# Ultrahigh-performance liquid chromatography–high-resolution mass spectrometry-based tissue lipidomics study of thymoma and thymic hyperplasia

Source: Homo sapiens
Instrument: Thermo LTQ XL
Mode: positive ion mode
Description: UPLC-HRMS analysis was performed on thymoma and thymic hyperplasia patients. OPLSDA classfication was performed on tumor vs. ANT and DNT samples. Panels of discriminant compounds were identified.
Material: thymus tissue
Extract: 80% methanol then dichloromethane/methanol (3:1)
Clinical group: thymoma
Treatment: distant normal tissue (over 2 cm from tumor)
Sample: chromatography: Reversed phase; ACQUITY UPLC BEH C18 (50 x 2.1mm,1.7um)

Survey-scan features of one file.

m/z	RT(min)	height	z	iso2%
134.043	6.11	6.2e3	-	-
564.194	6.14	5.4e4	-	-
766.571	6.14	3.4e4	1	-
566.190	6.14	9.6e3	1	-
541.155	6.14	8.8e3	-	-
719.547	6.14	7.2e3	-	-
241.252	6.16	2.9e4	1	-
631.493	6.16	1.2e4	1	-
719.536	6.16	7.3e3	-	-
536.211	6.16	6.1e3	1	63
283.299	6.17	3.7e4	1	-
760.509	6.19	1.7e4	1	13
790.570	6.19	7.4e3	1	-
445.366	6.21	7.7e4	1	-
429.371	6.21	7.5e4	-	-
732.542	6.21	6.9e3	-	-
740.520	6.22	5.5e4	1	-
266.284	6.22	2.5e4	1	-
842.586	6.22	1.1e4	1	-
309.314	6.22	8.2e3	-	-
808.608	6.24	9.2e3	-	-
540.166	6.24	8.5e3	-	-
806.522	6.26	1.1e4	1	-
132.759	6.26	9.8e3	-	-
388.392	6.26	5.6e3	-	-
786.525	6.28	9.9e3	-	-
686.553	6.28	6.1e3	1	-
790.535	6.29	1.4e4	-	-
660.637	6.29	1.3e4	-	-
809.567	6.29	9.1e3	-	-
828.547	6.29	8.6e3	1	25
922.533	6.29	8.0e3	1	-
135.874	6.31	8.9e3	-	-
167.012	6.31	6.9e3	-	-
806.619	6.33	8.5e3	1	-
806.496	6.33	5.7e3	1	-
1024.674	6.34	3.5e4	1	19
760.198	6.34	1.3e4	1	40
835.589	6.34	8.6e3	1	-
764.538	6.34	7.4e3	-	-
198.695	6.34	6.1e3	-	-
806.651	6.34	5.6e3	-	-
576.548	6.36	2.0e4	1	7
1041.699	6.36	7.4e3	1	-
770.567	6.38	6.4e4	1	9
114.091	6.38	8.2e3	-	-
195.122	6.39	1.3e4	-	-
691.572	6.39	1.0e4	1	-
1135.706	6.39	5.9e3	1	-
661.640	6.41	6.2e3	-	-
113.107	6.43	5.3e4	-	-
171.149	6.43	3.7e4	1	-
884.612	6.43	7.0e3	-	-
522.595	6.45	7.9e3	-	-
904.587	6.48	1.1e4	1	-
510.486	6.50	7.0e4	1	-
555.543	6.50	1.3e4	1	-
808.565	6.50	6.9e3	-	-
196.797	6.52	6.9e3	-	-
773.535	6.53	7.8e4	-	-
907.513	6.53	9.2e3	-	-
750.560	6.55	1.2e4	1	-
775.541	6.55	6.9e3	-	-
723.044	6.55	6.6e3	-	-
1067.333	6.57	3.9e4	-	-
703.378	6.57	1.6e4	-	-
196.801	6.57	1.6e4	-	-
705.609	6.57	1.6e4	-	-
703.509	6.58	8.2e4	1	10
703.629	6.58	7.5e4	1	12
703.827	6.58	1.6e4	2	-
685.564	6.58	1.6e4	1	-
703.869	6.58	1.5e4	2	-
703.286	6.58	1.2e4	-	-
703.925	6.58	1.1e4	-	-
704.172	6.58	1.1e4	1	-
703.235	6.58	9.3e3	-	-
703.991	6.58	8.5e3	3	-
833.598	6.58	7.3e3	-	-
703.220	6.58	7.0e3	-	-
703.165	6.58	6.7e3	-	-
704.226	6.58	6.4e3	-	-
890.571	6.58	6.0e3	-	-
705.911	6.58	5.8e3	-	-
703.438	6.60	2.9e4	2	-
156.352	6.60	2.1e4	-	-
705.749	6.60	1.2e4	1	-
184.073	6.60	1.2e4	-	-
703.996	6.60	1.1e4	3	-
703.319	6.60	1.1e4	-	-
703.191	6.60	1.1e4	1	-
706.507	6.60	9.3e3	-	-
704.147	6.60	9.3e3	-	-
703.149	6.60	8.9e3	-	-
704.103	6.60	8.6e3	3	-
429.194	6.60	7.9e3	-	-
703.127	6.60	6.4e3	-	-
705.338	6.60	6.1e3	2	-
706.494	6.60	5.7e3	-	-
1065.841	6.60	5.6e3	-	-
716.050	6.61	4.0e4	2	-
1067.835	6.61	3.5e4	-	-
156.240	6.61	3.5e4	-	-
175.896	6.61	3.3e4	2	-
706.594	6.61	3.0e4	-	-
774.538	6.61	3.0e4	-	-
1066.830	6.61	2.8e4	-	-
196.803	6.61	2.3e4	-	-
703.835	6.61	1.7e4	2	-
1067.354	6.61	1.7e4	-	-
703.812	6.61	1.5e4	2	-
703.888	6.61	1.4e4	2	-
703.267	6.61	1.3e4	1	-
703.898	6.61	1.2e4	3	-
703.213	6.61	1.1e4	-	-
704.118	6.61	1.1e4	3	-
704.410	6.61	1.0e4	3	-
703.250	6.61	1.0e4	-	-
704.027	6.61	8.9e3	3	-
704.268	6.61	6.9e3	2	-
727.558	6.61	6.8e3	-	-
704.353	6.61	6.6e3	3	-
766.570	6.63	5.5e4	1	-
703.876	6.63	1.2e4	3	-
703.344	6.63	1.1e4	2	-
704.046	6.63	1.0e4	-	-
704.306	6.63	9.9e3	2	-
703.984	6.63	9.4e3	3	-
704.010	6.63	7.5e3	1	-
703.065	6.63	7.3e3	-	-
705.430	6.63	7.1e3	-	-
703.092	6.63	7.0e3	-	-
704.933	6.63	6.7e3	2	-
703.142	6.63	6.7e3	-	-
198.687	6.63	6.7e3	-	-
703.206	6.63	6.6e3	-	-
703.056	6.63	6.2e3	-	-
703.108	6.63	6.0e3	-	-
832.595	6.63	6.0e3	-	-
705.112	6.63	5.7e3	3	-
704.520	6.65	3.5e4	1	43
176.021	6.65	2.1e4	-	-
703.911	6.65	1.4e4	2	-
703.855	6.65	1.4e4	2	-
1068.339	6.65	1.2e4	-	-
198.691	6.65	1.1e4	-	-
703.939	6.65	1.1e4	2	-
703.255	6.65	1.0e4	-	-
722.542	6.65	9.6e3	-	-
703.290	6.65	9.1e3	-	-
1066.346	6.65	8.7e3	-	-
702.574	6.65	8.5e3	2	-
703.177	6.65	8.5e3	-	-
703.953	6.65	8.4e3	3	-
704.053	6.65	7.9e3	3	-
704.848	6.65	7.7e3	3	-
703.049	6.65	7.3e3	-	-
704.205	6.65	7.0e3	2	-
965.671	6.65	6.7e3	-	-
704.164	6.65	6.5e3	-	-
705.971	6.65	6.5e3	2	-
231.116	6.65	6.2e3	-	-
703.534	6.66	8.4e4	1	13
703.520	6.66	7.9e4	1	14
703.620	6.66	6.7e4	1	25
715.549	6.66	4.8e4	-	-
703.303	6.66	1.7e4	2	-
703.325	6.66	1.7e4	2	-
703.338	6.66	1.6e4	2	-
741.527	6.66	1.3e4	1	-
703.931	6.66	1.3e4	2	-
705.370	6.66	1.0e4	1	-
704.019	6.66	9.7e3	3	-
429.186	6.66	9.2e3	-	-
703.226	6.66	9.2e3	-	-
707.596	6.66	8.6e3	-	-
703.276	6.66	8.5e3	-	-
703.918	6.66	8.2e3	3	-
704.180	6.66	7.7e3	2	-
704.073	6.66	7.3e3	-	-
698.188	6.66	7.2e3	-	-
709.026	6.66	6.7e3	-	-
708.705	6.66	6.7e3	-	-
716.065	6.66	6.3e3	-	-
706.294	6.66	6.2e3	-	-
705.320	6.66	5.9e3	3	-
698.501	6.66	5.7e3	-	-
704.788	6.66	5.7e3	3	-
725.552	6.68	8.1e4	1	-
703.641	6.68	5.2e4	1	18
703.480	6.68	4.2e4	1	12
776.576	6.68	2.8e4	1	-
176.146	6.68	1.4e4	-	-
703.974	6.68	1.2e4	3	-
703.269	6.68	1.0e4	-	-
704.450	6.68	9.9e3	1	-
704.223	6.68	9.1e3	2	-
704.247	6.68	8.5e3	-	-
704.155	6.68	7.8e3	3	-
767.588	6.68	7.7e3	-	-
